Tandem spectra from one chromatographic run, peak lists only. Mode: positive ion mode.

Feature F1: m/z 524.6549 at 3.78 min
[80.0561, 10] [89.0606, 58] [102.0663, 10] [124.0801, 32] [133.0843, 100] [142.0932, 11] [144.0762, 10] [155.0975, 10] [177.1095, 45] [188.1019, 28] [190.1201, 12] [210.1179, 11] [221.1338, 23] [511.9972, 11]

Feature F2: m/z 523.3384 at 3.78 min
[89.0591, 100] [102.0667, 19] [124.0798, 29] [133.0858, 78] [146.0910, 9] [155.0960, 11] [177.1103, 41] [188.1012, 16] [199.1240, 12] [221.1412, 27] [232.1302, 9] [243.1495, 11] [254.1477, 10] [265.1624, 12]

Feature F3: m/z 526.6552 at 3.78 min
[89.0581, 73] [102.0664, 12] [124.0833, 20] [133.0854, 100] [144.0764, 20] [155.0967, 17] [166.0884, 20] [177.1109, 45] [188.1006, 13] [199.1243, 30] [221.1389, 24] [243.1522, 17] [265.1621, 10] [488.2942, 11]

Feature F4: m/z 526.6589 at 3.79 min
[80.0532, 18] [89.0596, 100] [102.0674, 26] [124.0819, 20] [133.0849, 79] [146.0903, 34] [166.0860, 21] [177.1117, 63] [188.1051, 36] [199.1237, 28] [210.1173, 17] [221.1396, 28] [265.1624, 17] [518.9728, 28]

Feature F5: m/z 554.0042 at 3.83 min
[89.0598, 100] [124.0808, 17] [133.0846, 28] [155.0938, 16] [168.1079, 20] [177.1109, 86] [188.1053, 15] [199.1206, 27] [210.1165, 30] [221.1382, 17] [232.1256, 12] [243.1473, 11] [276.1518, 14] [548.6688, 12]

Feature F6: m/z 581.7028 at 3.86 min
[89.0584, 99] [117.0893, 22] [124.0811, 43] [133.0865, 100] [155.0982, 23] [175.0968, 23] [177.1111, 42] [199.1246, 26] [221.1398, 20] [265.1623, 33] [276.1575, 21] [561.6387, 20] [576.0295, 29] [576.3687, 20]

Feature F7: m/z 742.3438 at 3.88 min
[285.0905, 7] [309.0928, 21] [327.0968, 28] [328.0984, 12] [434.1743, 6] [452.1852, 8] [493.1920, 5] [494.1922, 48] [495.1933, 19] [547.2378, 5] [617.2874, 6] [618.2770, 7] [740.3216, 15] [742.3488, 100]

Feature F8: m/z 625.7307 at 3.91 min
[243.9384, 6] [245.9351, 9] [247.9319, 8] [274.9282, 5] [287.9447, 6] [331.9541, 6] [393.9698, 13] [475.9896, 6] [477.9911, 6] [540.0056, 11] [558.0198, 7] [622.0305, 100] [623.0344, 52] [624.0376, 9]

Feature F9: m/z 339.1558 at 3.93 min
[83.0667, 9] [137.0079, 8] [172.1353, 8] [177.1033, 9] [184.9986, 9] [218.9028, 8] [225.0423, 11] [237.1471, 9] [237.8745, 9] [247.2732, 8] [279.1566, 8] [313.1648, 11] [327.1333, 12] [339.1542, 100]

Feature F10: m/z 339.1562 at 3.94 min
[145.0660, 9] [159.0814, 8] [168.0317, 10] [171.1095, 8] [201.0890, 8] [239.9003, 12] [243.0345, 11] [256.8925, 9] [286.1223, 12] [297.1423, 13] [312.8955, 9] [322.0256, 9] [322.2227, 8] [339.1559, 100]

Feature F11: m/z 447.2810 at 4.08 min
[89.0553, 57] [131.0849, 92] [135.1171, 85] [171.1227, 59] [177.0519, 67] [280.9279, 61] [368.9998, 52] [399.6867, 87] [410.9608, 90] [423.2037, 66] [427.1962, 51] [428.3169, 82] [431.1324, 51] [445.1187, 100]

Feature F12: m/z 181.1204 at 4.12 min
[97.0645, 6] [107.0815, 8] [121.1025, 11] [135.1161, 6] [137.0997, 5] [153.0893, 6] [156.1359, 6] [157.9752, 7] [163.1120, 10] [173.0497, 7] [181.1219, 100]

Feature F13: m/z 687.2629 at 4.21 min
[79.0186, 11] [187.1463, 9] [202.1594, 10] [505.2760, 10] [530.2553, 10] [548.2643, 16] [549.2813, 11] [594.0063, 9] [628.2229, 29] [629.2289, 15] [664.2471, 100] [665.2501, 22] [682.2528, 21] [684.3324, 11]

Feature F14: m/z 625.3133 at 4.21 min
[212.9151, 3] [245.9349, 5] [247.9313, 4] [287.9479, 3] [289.9428, 3] [331.9530, 3] [393.9677, 4] [455.9859, 4] [477.9905, 4] [510.3220, 4] [540.0061, 11] [558.0174, 4] [622.0291, 100] [623.0302, 23]

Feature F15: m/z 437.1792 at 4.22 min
[97.0656, 60] [147.0824, 46] [157.0966, 46] [199.1181, 65] [235.0489, 57] [235.1345, 100] [267.1726, 44] [298.1722, 59] [305.0368, 44] [317.1335, 47] [323.1231, 44] [334.1593, 43] [370.1015, 50] [377.1561, 100]

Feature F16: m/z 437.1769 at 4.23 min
[119.0824, 10] [121.0950, 10] [145.1065, 11] [165.0052, 10] [175.1132, 13] [227.0697, 9] [235.1307, 9] [317.1336, 11] [321.1329, 11] [362.0769, 9] [364.0888, 10] [420.9844, 9] [425.0774, 9] [437.1705, 100]

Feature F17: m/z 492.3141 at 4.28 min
[156.1053, 15] [161.1320, 12] [164.1043, 18] [237.0929, 17] [273.2173, 20] [340.2721, 23] [391.4254, 13] [412.3220, 19] [430.3306, 66] [431.3372, 22] [472.3430, 16] [481.2531, 15] [490.2499, 13] [490.3516, 100]

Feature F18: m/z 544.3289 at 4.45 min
[161.1341, 31] [177.1091, 35] [203.1424, 18] [337.2446, 24] [451.2395, 19] [464.1203, 18] [492.0929, 40] [505.0573, 21] [508.2971, 100] [510.0920, 53] [522.0135, 23] [524.2943, 18] [526.3134, 36] [528.1152, 38]

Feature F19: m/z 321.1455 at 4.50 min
[94.0645, 6] [105.0697, 5] [134.0731, 4] [135.1189, 3] [181.0824, 4] [241.1112, 5] [279.1770, 5] [290.2654, 6] [296.9638, 5] [299.0712, 6] [300.0622, 5] [319.2292, 5] [321.1430, 100]

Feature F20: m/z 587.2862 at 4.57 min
[135.0761, 15] [167.0219, 15] [174.0743, 16] [251.0144, 17] [251.1121, 16] [294.1248, 17] [299.1367, 100] [300.1385, 21] [317.1493, 17] [319.1647, 15] [495.8779, 16] [546.9756, 17] [584.2520, 18] [585.2522, 39]

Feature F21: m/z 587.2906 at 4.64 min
[212.0804, 9] [240.1197, 8] [255.1032, 12] [267.3097, 12] [269.1648, 9] [270.1206, 10] [271.1129, 10] [273.1208, 12] [297.1177, 9] [299.1378, 70] [509.4190, 9] [530.2582, 9] [571.5357, 9] [587.2889, 100]

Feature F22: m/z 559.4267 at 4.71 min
[117.0897, 81] [118.0957, 21] [175.1323, 100] [178.1236, 27] [188.1047, 22] [367.2728, 21] [407.3292, 26] [413.2357, 25] [450.3617, 27] [524.2652, 29] [541.3866, 67] [542.3831, 56] [557.2936, 56] [559.4224, 67]

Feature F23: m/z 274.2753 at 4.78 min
[88.0755, 70] [99.9849, 60] [106.0872, 60] [115.0781, 86] [145.0640, 81] [184.8545, 56] [212.2394, 74] [214.9076, 74] [219.0634, 100] [228.9170, 67] [228.9693, 70] [229.9915, 58] [262.1133, 63] [268.9523, 84]

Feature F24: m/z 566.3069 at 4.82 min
[80.0550, 6] [155.0623, 7] [160.1206, 8] [214.1346, 7] [239.0142, 7] [297.0484, 7] [417.0023, 6] [434.2298, 9] [437.6704, 8] [549.3116, 8] [563.3667, 21] [564.2940, 15] [564.3810, 8] [566.3121, 100]

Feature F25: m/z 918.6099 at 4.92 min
[175.1455, 13] [201.1620, 9] [218.0809, 8] [229.1953, 13] [321.2571, 8] [339.2681, 19] [492.3078, 100] [493.3141, 38] [494.3149, 12] [510.3273, 35] [511.3202, 20] [528.3305, 76] [529.3342, 27] [530.3438, 10]

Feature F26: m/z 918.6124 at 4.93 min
[161.1319, 18] [173.1395, 7] [175.1149, 6] [215.1787, 7] [297.2577, 8] [339.2657, 19] [492.3146, 81] [493.3234, 21] [510.3160, 33] [511.3252, 10] [528.3313, 100] [529.3401, 18] [530.3550, 10] [789.9804, 12]

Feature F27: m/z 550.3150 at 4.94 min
[103.0361, 10] [167.0739, 9] [167.1399, 14] [169.0244, 13] [182.0768, 11] [198.1432, 10] [205.0919, 10] [331.2118, 11] [397.2994, 11] [445.7596, 10] [447.2360, 10] [465.2533, 26] [533.1710, 12] [550.3152, 100]

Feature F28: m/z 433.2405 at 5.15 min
[107.0857, 4] [119.0846, 100] [120.0886, 7] [129.0541, 9] [133.0652, 4] [135.0790, 54] [147.0650, 13] [155.0359, 3] [281.1382, 12] [405.1617, 5] [407.1118, 4] [415.2097, 38] [416.2146, 15] [423.1774, 3]

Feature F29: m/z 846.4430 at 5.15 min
[119.0844, 57] [120.0866, 5] [129.0568, 5] [135.0783, 13] [204.0794, 5] [281.1429, 11] [415.2111, 44] [416.2103, 11] [432.1741, 4] [432.2324, 13] [433.2312, 6] [437.1927, 100] [438.1966, 10] [751.3176, 5]

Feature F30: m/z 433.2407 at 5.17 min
[107.0849, 3] [119.0841, 100] [120.0862, 12] [129.0590, 3] [133.0601, 3] [135.0788, 38] [281.1378, 8] [369.1375, 4] [405.1525, 7] [407.1193, 4] [415.2086, 27] [416.2151, 8] [423.1721, 5] [428.1793, 4]

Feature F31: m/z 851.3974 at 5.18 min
[119.0836, 4] [172.1053, 5] [330.0174, 5] [357.1562, 4] [415.2335, 6] [416.2172, 13] [433.1710, 5] [437.1929, 100] [438.1999, 48] [674.6345, 3] [708.2784, 4] [712.3517, 4] [768.9956, 4] [807.9869, 7]

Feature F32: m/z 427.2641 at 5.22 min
[123.1182, 4] [198.0499, 3] [211.2187, 3] [216.0541, 3] [254.2459, 13] [269.1844, 3] [285.2423, 100] [286.2439, 17] [287.2440, 3] [365.2144, 11] [366.2072, 3] [368.0676, 3] [405.1636, 5] [408.2498, 12]

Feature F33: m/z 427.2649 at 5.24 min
[81.0699, 4] [216.0625, 7] [230.2187, 5] [254.2476, 10] [285.2412, 100] [286.2428, 17] [305.2440, 4] [365.2106, 10] [387.1569, 5] [387.2328, 4] [399.6556, 4] [408.2492, 16] [421.1364, 5] [425.1309, 3]

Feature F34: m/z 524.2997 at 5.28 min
[121.0994, 12] [137.1360, 15] [177.1307, 17] [189.1208, 16] [192.0616, 12] [245.0454, 13] [255.9507, 13] [309.0249, 12] [370.6720, 12] [506.2830, 100] [507.2329, 13] [507.2962, 34] [508.2985, 17] [524.3044, 45]

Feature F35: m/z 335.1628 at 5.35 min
[99.9850, 6] [109.1020, 5] [133.0683, 6] [150.0607, 7] [157.1287, 5] [185.1074, 5] [196.0580, 5] [204.1861, 6] [225.1616, 5] [242.9447, 5] [271.2139, 5] [273.0065, 5] [291.1523, 6] [335.1614, 100]

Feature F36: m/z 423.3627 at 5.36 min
[109.0965, 11] [133.0947, 18] [136.1165, 12] [147.1120, 22] [149.1323, 27] [189.1571, 17] [203.1751, 11] [213.1645, 16] [217.2012, 11] [219.1737, 17] [270.2244, 13] [283.2469, 17] [362.1349, 12] [423.3646, 100]

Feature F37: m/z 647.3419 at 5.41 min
[89.0527, 10] [161.0954, 11] [203.1754, 12] [226.1049, 16] [271.2109, 14] [286.1999, 12] [335.1650, 100] [336.1211, 13] [337.1700, 17] [353.1726, 29] [381.2474, 12] [571.2742, 13] [643.9996, 17] [645.2884, 13]

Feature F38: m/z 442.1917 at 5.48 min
[95.0834, 9] [154.9995, 8] [168.9672, 11] [186.0920, 8] [240.9943, 8] [268.2646, 11] [299.2590, 100] [300.2576, 20] [395.1461, 8] [402.1936, 8] [407.6612, 9] [422.2438, 9] [423.2774, 16] [440.2800, 28]

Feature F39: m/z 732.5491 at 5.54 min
[107.0666, 11] [117.0874, 24] [131.0626, 11] [175.1340, 16] [181.1038, 15] [231.1582, 13] [378.1188, 12] [384.0795, 12] [431.3155, 13] [546.3374, 15] [715.0490, 12] [715.5209, 12] [729.4171, 14] [732.5574, 100]

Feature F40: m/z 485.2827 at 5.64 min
[83.0848, 7] [155.0101, 5] [155.0924, 4] [173.0156, 4] [177.1088, 4] [247.0567, 4] [273.0124, 4] [313.2720, 100] [314.2733, 18] [401.1644, 13] [419.1790, 15] [437.1814, 7] [442.2054, 7] [460.2080, 4]

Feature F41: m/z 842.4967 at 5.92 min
[133.0887, 12] [459.2034, 15] [459.2480, 47] [460.2561, 12] [502.2893, 100] [503.2912, 30] [504.2902, 13] [594.2804, 11] [605.8391, 10] [719.3725, 11] [721.3491, 21] [781.3657, 11] [839.4062, 62] [840.4152, 35]

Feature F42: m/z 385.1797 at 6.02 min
[85.0984, 5] [91.0500, 6] [109.0997, 5] [149.1318, 7] [154.0431, 8] [211.0811, 5] [223.1223, 5] [228.0949, 7] [253.0820, 7] [323.2540, 5] [342.2156, 10] [365.2492, 4] [383.3112, 7] [385.1798, 100]

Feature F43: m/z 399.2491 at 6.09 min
[75.0411, 8] [85.0639, 8] [100.0786, 12] [101.0917, 27] [119.0797, 8] [127.1272, 10] [143.0106, 17] [199.0705, 64] [218.1385, 8] [221.1611, 9] [299.1574, 69] [300.1470, 8] [382.2957, 8] [399.2462, 100]

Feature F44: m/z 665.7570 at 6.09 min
[85.1001, 38] [87.0423, 36] [89.0580, 78] [102.0667, 48] [124.0804, 46] [133.0846, 99] [177.1104, 100] [247.2000, 29] [265.1651, 32] [291.2306, 38] [451.2336, 34] [659.7521, 32] [660.0819, 33] [665.7549, 62]

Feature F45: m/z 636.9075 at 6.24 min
[85.0994, 14] [89.0592, 51] [133.0844, 58] [177.1118, 26] [247.2034, 31] [291.2284, 21] [562.8376, 13] [625.9155, 28] [626.4178, 23] [628.3963, 20] [628.8995, 16] [634.4313, 55] [634.9310, 40] [636.9084, 100]

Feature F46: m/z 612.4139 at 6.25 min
[80.0537, 22] [87.0428, 27] [89.0580, 57] [121.0640, 31] [133.0838, 96] [177.1098, 36] [221.1364, 30] [247.2057, 71] [291.2321, 35] [543.3075, 30] [603.9014, 65] [604.4053, 51] [606.3706, 27] [612.4161, 100]

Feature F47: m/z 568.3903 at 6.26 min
[85.0995, 37] [89.0580, 42] [121.0640, 30] [133.0854, 100] [134.0884, 24] [177.1091, 47] [247.2029, 37] [291.2312, 37] [496.8111, 27] [559.8745, 42] [560.3840, 27] [562.3514, 42] [565.2904, 33] [568.3882, 55]

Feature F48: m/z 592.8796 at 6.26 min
[89.0593, 61] [121.0628, 21] [133.0850, 65] [177.1114, 48] [247.2057, 17] [291.2299, 26] [521.7997, 16] [581.8889, 16] [582.3907, 27] [584.3661, 27] [584.8631, 23] [590.4044, 48] [590.8990, 32] [592.8795, 100]

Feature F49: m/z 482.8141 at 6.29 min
[85.1006, 36] [89.0578, 100] [121.0636, 27] [127.1460, 84] [133.0842, 31] [155.0982, 29] [177.1105, 58] [221.1356, 27] [247.2023, 23] [291.2267, 33] [408.7522, 23] [411.7200, 23] [474.2915, 24] [474.7992, 37]

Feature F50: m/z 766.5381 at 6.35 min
[87.0451, 5] [89.0598, 19] [121.0639, 10] [133.0842, 28] [134.0894, 7] [175.1041, 5] [177.1108, 19] [247.2030, 25] [248.2117, 6] [261.2212, 6] [291.2280, 27] [292.2295, 8] [749.4861, 9] [766.5336, 100]

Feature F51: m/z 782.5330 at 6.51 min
[87.0444, 9] [133.0851, 5] [169.1255, 5] [273.2195, 5] [457.2973, 5] [471.2427, 5] [635.3987, 5] [724.3639, 5] [761.5433, 6] [779.4317, 7] [780.4302, 7] [780.5584, 7] [781.0255, 9] [782.5322, 100]

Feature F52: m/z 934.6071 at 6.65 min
[209.1362, 20] [236.0954, 21] [337.2491, 23] [343.2209, 82] [355.2124, 17] [373.2316, 21] [490.2928, 100] [491.2916, 25] [635.4581, 34] [636.4636, 20] [844.5526, 21] [862.5692, 18] [931.6060, 24] [934.5966, 34]

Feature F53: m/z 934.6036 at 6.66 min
[227.1473, 18] [319.2425, 22] [337.2492, 41] [343.2202, 46] [355.2607, 14] [490.2955, 100] [491.2995, 32] [635.4565, 29] [636.4464, 16] [641.4720, 18] [916.6081, 21] [917.5928, 17] [931.5938, 25] [934.6059, 77]

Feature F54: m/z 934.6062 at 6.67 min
[185.1276, 17] [227.1433, 13] [337.2531, 38] [343.2242, 35] [355.2655, 19] [490.2982, 100] [491.2986, 44] [636.4659, 14] [898.6047, 20] [916.5822, 19] [917.5978, 18] [931.6034, 13] [932.5875, 26] [934.6071, 67]

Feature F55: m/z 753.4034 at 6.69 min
[117.0906, 9] [133.0863, 8] [309.2043, 8] [331.2425, 8] [452.3065, 8] [691.3950, 11] [693.3854, 32] [694.3864, 8] [750.4138, 14] [750.5196, 9] [750.5510, 9] [751.4220, 48] [751.5162, 18] [753.4034, 100]

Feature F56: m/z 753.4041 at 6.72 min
[89.0612, 6] [135.0980, 4] [419.3022, 4] [513.3245, 5] [573.3468, 7] [631.3610, 9] [633.3604, 10] [667.3800, 5] [693.3929, 11] [694.3918, 6] [749.3914, 6] [751.4265, 30] [751.5114, 20] [753.3990, 100]

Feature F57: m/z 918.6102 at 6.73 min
[213.1668, 13] [218.0832, 8] [227.1420, 10] [236.0918, 12] [337.2503, 26] [338.2547, 9] [490.2944, 100] [491.2999, 26] [492.2881, 10] [508.2976, 10] [900.5969, 18] [901.6052, 13] [902.5988, 8] [918.6091, 42]

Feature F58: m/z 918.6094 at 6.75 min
[199.1468, 6] [213.1618, 6] [227.1413, 8] [236.0909, 8] [319.2383, 7] [337.2525, 22] [338.2552, 7] [490.2934, 100] [491.2978, 25] [508.3080, 8] [526.3160, 7] [900.6050, 12] [901.6088, 9] [918.6104, 56]

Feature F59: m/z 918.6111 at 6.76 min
[213.1648, 6] [227.1416, 7] [236.0901, 6] [241.1924, 6] [319.2431, 13] [337.2506, 26] [338.2554, 9] [490.2938, 100] [491.2995, 32] [508.3058, 9] [526.3160, 13] [900.5980, 18] [901.5952, 11] [918.6071, 47]

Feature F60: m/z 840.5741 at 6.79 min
[133.0841, 8] [185.1284, 7] [539.3354, 6] [599.3571, 9] [658.4155, 6] [659.3672, 5] [777.4393, 8] [778.4531, 6] [779.4225, 15] [836.6409, 10] [837.4691, 15] [838.4583, 15] [839.0167, 5] [840.5750, 100]

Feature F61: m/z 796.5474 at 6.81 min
[111.0758, 2] [175.1153, 2] [255.2258, 6] [322.1981, 2] [355.2661, 6] [714.4200, 2] [788.3010, 2] [792.5826, 5] [793.4556, 3] [793.5050, 3] [794.4989, 5] [794.5298, 4] [794.5815, 3] [796.5499, 100]

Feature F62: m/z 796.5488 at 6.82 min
[87.0448, 3] [89.0619, 3] [133.0903, 3] [184.2091, 2] [247.2007, 2] [291.2270, 2] [355.2581, 3] [357.2526, 2] [565.5028, 3] [792.5824, 5] [793.3997, 2] [793.4885, 5] [794.5494, 5] [796.5491, 100]

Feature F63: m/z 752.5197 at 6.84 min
[133.0848, 3] [198.9945, 4] [286.1853, 3] [454.3031, 4] [513.3158, 3] [573.3321, 3] [633.3616, 4] [634.3602, 3] [691.3882, 6] [693.3837, 6] [694.3771, 3] [748.5745, 5] [749.4403, 4] [752.5209, 100]

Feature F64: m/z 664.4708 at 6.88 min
[133.0835, 3] [133.1065, 3] [147.1186, 3] [285.2550, 4] [427.2825, 5] [547.3251, 3] [585.3751, 7] [605.3687, 4] [607.3533, 12] [608.3606, 3] [644.4975, 4] [662.4208, 5] [662.4857, 3] [664.4698, 100]

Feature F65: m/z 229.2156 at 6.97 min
[85.1016, 11] [89.0566, 9] [97.0972, 10] [107.0844, 8] [111.0763, 9] [112.9418, 10] [115.0729, 6] [117.0904, 13] [125.0111, 5] [158.0746, 5] [164.9314, 8] [186.9554, 13] [205.1860, 8] [229.2138, 100]

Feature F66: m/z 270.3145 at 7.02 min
[95.0883, 11] [97.0972, 13] [137.0754, 6] [159.1320, 8] [193.1889, 7] [211.2055, 11] [229.2117, 6] [229.9157, 5] [247.2337, 6] [251.2257, 5] [266.8421, 5] [268.7730, 4] [270.3129, 100]

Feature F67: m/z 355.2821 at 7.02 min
[99.0609, 24] [100.0738, 12] [124.0866, 12] [131.0841, 19] [147.0803, 10] [179.0860, 12] [255.1737, 10] [295.2775, 14] [313.2960, 15] [321.3157, 9] [331.3051, 49] [338.3107, 13] [353.1952, 9] [355.2804, 100]

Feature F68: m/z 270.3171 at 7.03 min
[85.1012, 100] [149.1305, 40] [176.0441, 28] [229.2127, 38] [234.2269, 28] [247.2168, 20]

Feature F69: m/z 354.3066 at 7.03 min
[75.0237, 52] [77.0050, 40] [83.0848, 28] [93.0357, 21] [129.0772, 16] [131.0879, 48] [187.1535, 25] [243.2218, 28] [259.0900, 27] [313.2900, 28] [331.2997, 100] [332.3197, 18] [338.3335, 54] [352.3263, 35]

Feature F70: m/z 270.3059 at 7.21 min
[127.1084, 53] [202.1266, 70] [209.0424, 100] [228.2363, 70] [231.0459, 93]

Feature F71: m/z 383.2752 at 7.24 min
[107.0854, 10] [109.1017, 10] [123.1097, 8] [127.0324, 8] [135.1145, 15] [163.1464, 10] [165.1580, 9] [261.2632, 13] [287.2819, 14] [305.2825, 13] [306.2772, 12] [367.1994, 8] [381.3207, 18] [383.2728, 100]

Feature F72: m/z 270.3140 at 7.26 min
[85.1005, 8] [88.0744, 7] [128.1274, 10] [213.0716, 9] [213.1235, 7] [218.1930, 6] [228.2326, 6] [268.2604, 9] [270.3179, 100]

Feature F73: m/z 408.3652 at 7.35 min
[83.0885, 13] [89.0589, 29] [133.0858, 51] [134.0876, 7] [195.1216, 43] [196.1329, 8] [255.2289, 9] [261.9588, 10] [317.2111, 7] [336.8887, 8] [365.2035, 9] [389.0605, 11] [391.3470, 100] [392.3493, 13]

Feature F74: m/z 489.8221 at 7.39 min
[85.0916, 16] [89.0608, 89] [111.1180, 16] [177.1114, 39] [232.1293, 15] [289.1624, 15] [341.1816, 15] [359.2390, 19] [374.2299, 28] [384.2760, 16] [478.2688, 17] [478.8230, 17] [487.3551, 26] [489.8219, 100]

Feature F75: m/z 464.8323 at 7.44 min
[163.1098, 9] [165.0905, 51] [175.1130, 9] [177.0926, 9] [203.1068, 7] [205.1246, 9] [233.1488, 7] [233.1828, 6] [315.2437, 10] [427.3577, 100] [428.3626, 15] [429.3519, 10] [462.2572, 7] [463.2734, 8]

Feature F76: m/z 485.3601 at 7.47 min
[84.0782, 5] [101.0875, 4] [166.0912, 7] [174.1614, 7] [291.1266, 6] [315.2338, 5] [336.3274, 10] [350.0390, 5] [351.1982, 7] [366.0820, 5] [407.0480, 8] [425.2765, 6] [440.0528, 5] [485.3552, 100]

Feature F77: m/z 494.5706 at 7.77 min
[84.0793, 10] [98.9846, 10] [118.0806, 6] [203.8658, 6] [219.2077, 9] [225.2199, 6] [240.2023, 12] [433.3765, 12] [435.2740, 7] [435.3545, 7] [457.3543, 6] [460.2544, 5] [492.5150, 7] [494.5656, 100]

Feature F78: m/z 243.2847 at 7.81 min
[85.1004, 24] [128.0612, 19] [243.2881, 100]

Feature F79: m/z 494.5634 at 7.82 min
[87.0435, 11] [171.1119, 7] [186.8811, 7] [270.3148, 6] [354.8834, 8] [355.2060, 7] [362.2234, 7] [387.1890, 9] [417.6996, 9] [425.1692, 6] [426.7876, 6] [451.3324, 10] [478.3751, 6] [494.5667, 100]

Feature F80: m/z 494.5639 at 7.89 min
[87.0416, 15] [89.0574, 20] [133.0852, 25] [140.9538, 9] [155.0938, 9] [201.9504, 8] [214.1571, 11] [282.8095, 10] [283.1815, 11] [311.2600, 13] [311.2944, 51] [480.4427, 10] [492.0009, 8] [494.5669, 100]

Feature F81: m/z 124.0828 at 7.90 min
[86.7450, 5] [124.0867, 100]

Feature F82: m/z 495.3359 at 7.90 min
[98.9811, 19] [133.0869, 17] [177.1129, 24] [184.9777, 16] [189.0746, 19] [210.1155, 17] [233.2444, 29] [264.2667, 19] [298.2798, 26] [311.2947, 100] [312.2981, 47] [313.2977, 24] [379.2623, 23] [477.0547, 18]

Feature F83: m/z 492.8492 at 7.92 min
[89.0624, 22] [154.0847, 15] [173.1682, 25] [189.0920, 18] [199.0725, 22] [211.0843, 16] [221.1560, 18] [267.1715, 16] [311.2952, 100] [312.2978, 48] [326.1840, 15] [376.2217, 16] [431.3182, 19] [432.4011, 19]

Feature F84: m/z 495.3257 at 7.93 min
[98.9833, 22] [107.0670, 8] [109.0999, 7] [123.1195, 8] [133.0823, 7] [209.1646, 10] [267.1690, 8] [293.1376, 7] [311.2965, 45] [312.2982, 15] [375.2048, 8] [407.2921, 6] [480.4428, 13] [495.3247, 100]

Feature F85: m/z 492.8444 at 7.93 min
[87.0420, 36] [98.9829, 39] [101.0939, 35] [177.1113, 30] [214.1635, 57] [243.1791, 36] [269.1826, 30] [272.2080, 51] [281.1998, 36] [287.2701, 36] [295.2292, 36] [297.2860, 31] [311.2931, 100] [469.2755, 35]

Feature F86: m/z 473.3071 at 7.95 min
[89.0616, 8] [90.0641, 10] [194.0825, 7] [219.9884, 8] [260.1220, 8] [308.1433, 8] [311.3029, 10] [312.3020, 7] [324.2133, 8] [462.8316, 10] [470.4424, 10] [471.3246, 29] [471.3709, 12] [473.3036, 100]

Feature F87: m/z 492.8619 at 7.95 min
[87.0457, 46] [95.0826, 48] [115.1106, 43] [173.1481, 39] [176.0628, 38] [176.1496, 44] [232.1317, 52] [243.1826, 42] [301.2299, 57] [311.2919, 100] [312.2933, 47] [423.0760, 41] [437.2317, 37] [477.3945, 44]

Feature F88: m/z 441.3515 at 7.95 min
[180.9162, 6] [200.0118, 8] [203.1303, 11] [303.2321, 10] [313.2742, 8] [379.2072, 6] [423.2715, 10] [438.5041, 13] [439.2312, 30] [439.5175, 9] [441.3558, 100]

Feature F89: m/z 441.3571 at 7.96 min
[109.1026, 7] [137.1341, 6] [175.1450, 7] [177.0936, 6] [234.2979, 7] [351.1762, 6] [354.8394, 7] [364.3859, 10] [394.9479, 6] [424.2069, 6] [438.5019, 14] [439.2339, 6] [441.3532, 100]

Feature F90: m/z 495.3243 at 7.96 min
[87.0449, 24] [98.9857, 20] [115.0815, 17] [222.1539, 16] [291.2677, 15] [301.7278, 19] [312.2961, 16] [341.3125, 20] [375.7074, 15] [413.9633, 17] [484.8298, 19] [493.3222, 16] [493.5377, 23] [495.3252, 100]

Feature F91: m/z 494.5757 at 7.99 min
[97.1001, 52] [98.9836, 57] [131.0849, 50] [175.1459, 61] [198.0224, 52] [214.1547, 76] [233.1358, 74] [242.2872, 50] [243.2840, 54] [301.2213, 96] [327.1269, 59] [455.3521, 59] [492.2568, 100] [492.5434, 87]

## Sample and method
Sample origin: Homo sapiens
Instrument: maXis impact HD
Extract: 90% ethanol-water
Material: stool (fecal swab)
Method: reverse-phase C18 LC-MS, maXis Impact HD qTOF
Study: American Gut Phase 1 - Metabolomics
MassIVE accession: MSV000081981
